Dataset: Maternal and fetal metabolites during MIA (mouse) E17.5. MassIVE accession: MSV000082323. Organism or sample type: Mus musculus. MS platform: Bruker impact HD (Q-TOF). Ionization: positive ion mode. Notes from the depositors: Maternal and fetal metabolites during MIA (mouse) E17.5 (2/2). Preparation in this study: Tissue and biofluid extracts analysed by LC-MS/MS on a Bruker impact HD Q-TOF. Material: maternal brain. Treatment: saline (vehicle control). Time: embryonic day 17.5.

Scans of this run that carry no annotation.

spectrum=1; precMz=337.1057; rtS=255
m/e,Int.
337.106,100
335.308,13
335.194,11
330.918,9
271.988,8
303.172,8
195.094,7
237.092,7
109.100,6
173.130,6
328.139,6
138.972,6
283.151,6
320.821,6
167.918,5
171.119,5
274.937,5
302.893,5

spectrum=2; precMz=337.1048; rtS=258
m/e,Int.
337.106,100
335.196,16
109.107,10
194.047,10
281.068,10
181.078,10
335.226,9
310.276,9
200.919,8
227.110,8
293.067,8
104.113,8
177.056,7
248.845,7
289.090,7
308.022,7
251.112,7
258.831,6

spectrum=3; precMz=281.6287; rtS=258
m/e,Int.
184.072,100
124.994,83
106.049,80
104.108,61
225.256,59
208.982,53
228.984,53
172.945,52
240.102,52
266.141,52
257.124,50
173.101,48
86.095,47
221.192,45
263.224,44
231.146,42
258.053,42
83.087,39

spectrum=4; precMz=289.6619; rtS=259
m/e,Int.
256.002,100
274.010,56
167.145,50
240.101,43
103.138,38
265.263,38
158.917,37
111.044,33
158.044,33
174.038,32
269.048,32
215.025,30
210.875,29
272.189,29
97.103,28
238.004,28
112.990,27
139.113,27

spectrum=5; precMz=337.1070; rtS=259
m/e,Int.
337.103,100
133.067,17
281.285,12
248.762,9
306.100,9
121.100,8
239.971,8
290.103,8
252.943,7
263.147,7
152.059,7
240.106,7
314.058,7
188.925,7
335.219,7
335.287,7
106.065,6
211.043,6

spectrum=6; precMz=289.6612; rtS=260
m/e,Int.
240.102,100
274.016,41
196.929,39
280.835,38
104.104,36
146.058,31
256.000,30
224.104,30
121.102,28
288.140,28
81.068,25
217.988,24
212.154,24
184.083,22
237.083,22
181.024,22
153.019,21
156.949,20

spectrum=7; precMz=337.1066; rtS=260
m/e,Int.
246.074,100
118.926,73
231.226,65
315.152,57
326.116,57
225.147,51
264.128,51
290.155,51
320.222,51
320.291,51
252.240,49
331.208,45
275.115,43
144.008,39
284.930,35
323.303,35
307.208,33
309.013,31

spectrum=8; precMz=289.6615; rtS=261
m/e,Int.
240.102,100
184.076,34
281.158,27
83.083,22
84.887,19
240.962,17
254.033,15
255.999,15
136.932,15
214.943,15
237.993,15
169.044,13
188.928,13
254.003,13
196.924,13
274.017,13
84.953,13
95.082,13

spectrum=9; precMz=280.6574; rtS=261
m/e,Int.
184.077,100
104.108,56
118.919,52
131.003,44
154.946,43
167.043,40
228.985,36
216.986,33
149.008,31
125.000,30
158.032,30
139.033,28
81.068,25
244.029,24
86.090,23
198.970,22
240.029,21
246.988,20

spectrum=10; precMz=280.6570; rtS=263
m/e,Int.
184.076,100
104.107,44
112.990,31
198.969,30
149.013,27
167.041,21
180.957,21
258.038,21
118.920,15
228.980,14
190.966,13
216.976,11
240.094,11
156.875,10
271.836,10
169.040,10
182.020,10
172.952,10

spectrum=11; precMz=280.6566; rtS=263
m/e,Int.
184.074,100
228.979,38
240.095,31
198.970,27
104.105,26
112.990,25
224.101,17
185.073,16
254.997,15
136.930,14
158.040,13
203.923,13
216.979,13
85.027,12
149.015,12
172.949,11
251.101,11
258.045,11

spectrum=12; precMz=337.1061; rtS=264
m/e,Int.
337.111,100
166.064,8
166.020,7
235.167,7
206.038,7
91.054,7
255.982,7
332.825,7
95.089,6
193.004,6
207.133,6
210.902,6
141.089,6
245.946,6
273.188,6
325.024,6
281.247,5
299.164,5

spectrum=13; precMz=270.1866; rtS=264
m/e,Int.
270.189,100
193.150,18
178.156,8
209.142,6
233.033,6
229.087,6
164.106,6
133.977,6
127.109,5
226.125,5
187.145,5
215.192,5
224.109,5
227.128,5
210.970,5
241.146,4
111.078,4
137.044,4

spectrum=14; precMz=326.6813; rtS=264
m/e,Int.
290.163,100
184.074,63
104.106,46
310.320,37
281.157,36
240.098,26
296.058,26
131.004,18
86.097,18
293.284,18
246.930,17
123.098,17
212.993,17
292.303,16
322.211,15
225.106,14
241.008,14
326.683,14

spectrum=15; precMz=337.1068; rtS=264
m/e,Int.
337.108,100
277.176,9
173.953,8
335.221,8
191.026,8
221.036,8
178.966,7
310.917,7
231.137,6
276.998,6
84.040,6
159.967,6
192.988,6
111.081,6
207.040,6
239.031,6
294.075,5
184.076,5

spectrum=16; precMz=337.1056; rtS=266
m/e,Int.
337.107,100
317.198,15
299.168,11
163.108,10
312.864,10
223.044,9
285.144,9
203.110,9
249.122,9
233.151,8
325.947,8
138.974,8
112.085,7
151.092,7
159.142,7
186.917,7
294.124,7
314.910,7

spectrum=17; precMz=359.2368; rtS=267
m/e,Int.
359.238,100
256.210,63
198.221,21
257.223,14
342.165,10
322.118,8
330.907,8
342.193,8
210.220,8
164.022,8
265.244,8
288.083,7
183.966,7
218.943,7
93.067,7
259.000,7
357.727,7
102.035,6

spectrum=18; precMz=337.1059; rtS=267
m/e,Int.
337.109,100
145.919,13
250.845,13
171.116,12
277.188,12
151.104,11
152.100,11
246.093,10
271.092,10
300.834,10
150.101,9
193.087,9
167.001,9
204.020,9
139.036,8
289.992,8
298.858,8
331.178,8

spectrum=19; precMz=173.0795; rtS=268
m/e,Int.
173.077,100
150.015,45
163.026,12
167.951,10
130.059,8
151.940,8
74.929,8
113.940,7
149.942,7
131.920,7
158.961,6

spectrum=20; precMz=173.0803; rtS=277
m/e,Int.
173.080,100
150.012,24
74.930,12
84.960,12
122.021,12
131.933,12
155.975,11
146.997,10
134.013,10
114.939,9
128.016,9
155.143,9
156.977,8
131.912,8
132.891,8
100.984,6
131.072,6
132.002,5

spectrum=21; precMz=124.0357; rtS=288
m/e,Int.
88.022,100

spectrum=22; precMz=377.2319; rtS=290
m/e,Int.
377.233,100
135.001,10
257.086,8
162.070,8
254.025,7
266.256,7
375.716,6
227.198,6
185.019,6
239.046,6
86.006,6
142.025,6
329.051,5
316.239,5
172.089,5
267.124,5
361.273,5
276.154,5

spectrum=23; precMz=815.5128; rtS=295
m/e,Int.
815.515,100
811.563,6
812.561,6
729.401,3
419.186,3
291.240,2
813.565,2
178.116,2
420.197,2
255.169,2
464.256,2
184.070,1
794.539,1
601.156,1
204.091,1
247.208,1
523.276,1
525.118,1

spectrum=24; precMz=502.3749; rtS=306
m/e,Int.
485.351,100
502.378,94
359.208,33
486.348,31
89.059,23
247.208,22
136.061,17
133.086,16
165.088,11
371.282,11
360.215,10
147.082,9
291.231,8
104.108,7
487.352,7
485.280,7
393.199,6
141.053,6

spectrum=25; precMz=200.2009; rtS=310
m/e,Int.
200.205,100
97.990,19
133.933,18
132.965,16
173.133,16
164.929,13
173.104,13
189.016,13
97.104,10
175.960,10
125.092,10
174.992,10

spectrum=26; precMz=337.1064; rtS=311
m/e,Int.
337.108,100
335.217,29
294.952,13
299.001,11
220.982,11
81.070,10
143.043,9
295.129,8
278.223,8
289.016,8
228.979,8
315.038,8
151.096,7
219.995,7
228.853,7
184.993,7
274.011,7
281.014,7

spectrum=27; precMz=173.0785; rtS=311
m/e,Int.
173.078,100
149.940,26
150.018,23
159.097,12
151.939,10
154.935,9
146.083,8
84.958,7
84.943,4

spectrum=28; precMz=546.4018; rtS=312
m/e,Int.
546.394,100
529.375,56
133.089,38
152.058,26
526.511,23
530.387,22
403.230,19
543.304,17
504.199,17
341.304,16
534.525,15
177.116,15
185.940,14
508.031,13
165.090,13
487.290,13
461.267,13
86.094,11

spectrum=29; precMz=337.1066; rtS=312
m/e,Int.
337.108,100
294.140,10
303.146,10
205.037,9
300.816,9
309.012,9
106.051,8
310.033,7
125.099,7
231.054,7
271.986,7
303.919,6
151.093,6
228.972,6
275.159,5
278.951,5
316.994,5
330.915,4

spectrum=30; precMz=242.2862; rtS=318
m/e,Int.
242.288,100
227.991,13
135.118,10
231.037,10
118.947,9
213.096,9
115.031,7
219.135,7
223.059,7
145.993,6
173.996,6
239.003,6
85.100,6
200.203,6
132.987,5
157.062,5
165.006,5
135.992,4
